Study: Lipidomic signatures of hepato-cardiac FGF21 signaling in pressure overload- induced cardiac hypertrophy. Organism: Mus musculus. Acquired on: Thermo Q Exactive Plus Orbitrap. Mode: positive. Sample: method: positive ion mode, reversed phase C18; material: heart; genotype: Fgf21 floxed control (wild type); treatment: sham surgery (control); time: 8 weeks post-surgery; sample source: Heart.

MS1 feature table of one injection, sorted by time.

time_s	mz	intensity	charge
1062	284.1969	7.7e5	-
1062	238.2025	7.2e5	-
1065	154.1422	1.0e6	-
1065	279.1815	6.9e5	-
1067	270.1813	6.6e5	-
1069	300.2070	8.5e5	-
1069	291.2372	6.8e5	-
1069	305.2449	6.0e5	-
1071	178.1591	9.5e5	-
1071	264.2151	6.8e5	-
1071	152.1435	6.5e5	-
1071	193.1612	6.3e5	-
1072	207.1604	1.1e6	-
1072	157.0973	7.1e5	-
1074	242.1499	6.9e5	-
1076	160.0970	7.4e5	-
1076	209.1761	6.3e5	-
1078	263.1391	7.6e5	-
1078	257.1495	7.4e5	-
1079	307.2378	6.8e5	-
1081	529.3677	7.2e5	-
1083	297.2286	7.3e5	-
1086	272.1757	6.9e5	-
1088	291.1703	6.2e5	-
1090	207.1601	1.0e6	-
1090	213.1680	9.0e5	-
1090	793.5724	6.8e5	-
1095	263.1391	7.0e5	-
1095	335.2917	6.8e5	-
1095	209.1762	6.6e5	-
1095	293.2459	6.2e5	-
1097	396.3322	8.4e5	-
1097	236.1949	7.9e5	-
1097	558.4028	7.4e5	-
1101	573.4410	9.5e5	-
1101	333.2838	7.4e5	-
1101	702.6234	7.2e5	-
1101	295.2491	6.6e5	-
1103	176.0709	1.1e6	-
1103	170.1371	8.6e5	-
1103	269.1496	7.2e5	-
1104	189.1317	7.1e5	-
1106	187.1232	8.6e5	-
1106	157.1700	6.1e5	-
1109	238.1438	9.0e5	-
1109	529.3679	7.7e5	-
1109	272.1758	6.9e5	-
1109	183.1573	6.7e5	-
1109	298.2124	6.6e5	-
1111	197.1844	7.0e5	-
1113	307.2321	7.1e5	-
1115	202.1077	7.4e5	-
1118	203.1182	1.0e6	-
1118	188.1647	9.5e5	-
1118	208.1698	9.2e5	-
1118	256.1656	8.9e5	-
1118	280.2211	7.9e5	-
1118	291.1704	6.3e5	-
1120	240.2151	1.1e6	-
1120	253.2103	1.0e6	-
1120	198.1128	7.0e5	-
1122	238.1074	9.6e5	-
1122	338.3417	7.9e5	-
1122	193.1612	7.2e5	-
1122	202.1803	7.1e5	-
1124	168.1021	1.2e6	-
1124	253.2274	1.1e6	-
1124	571.4147	1.1e6	-
1124	749.5461	1.0e6	-
1124	178.0865	8.3e5	-
1124	482.4055	8.1e5	-
1124	183.1573	7.4e5	-
1126	251.1391	1.2e6	-
1126	529.3678	7.6e5	-
1126	285.3345	7.1e5	-
1129	183.1212	9.5e5	-
1129	348.2950	7.6e5	-
1131	245.1942	1.0e6	-
1131	284.2524	9.1e5	-
1131	163.0868	8.7e5	-
1133	291.2372	7.9e5	-
1134	283.2380	1.1e6	-
1134	259.1653	8.7e5	-
1134	214.1188	8.6e5	-
1136	162.0915	1.1e6	-
1136	170.1653	1.1e6	-
1136	285.1808	1.1e6	-
1136	281.2223	1.1e6	-
1140	279.1815	1.2e6	-
1140	322.2488	1.1e6	-
1140	321.2284	1.1e6	-
1140	256.1655	1.1e6	-
1140	315.2543	1.1e6	-
1140	305.2449	1.0e6	-
1141	307.2128	1.2e6	-
1141	310.2124	9.2e5	-
1143	186.1683	1.0e6	-
1161	213.1962	4.0e5	-
1178	158.1370	3.6e5	-
1179	238.1074	3.6e5	-
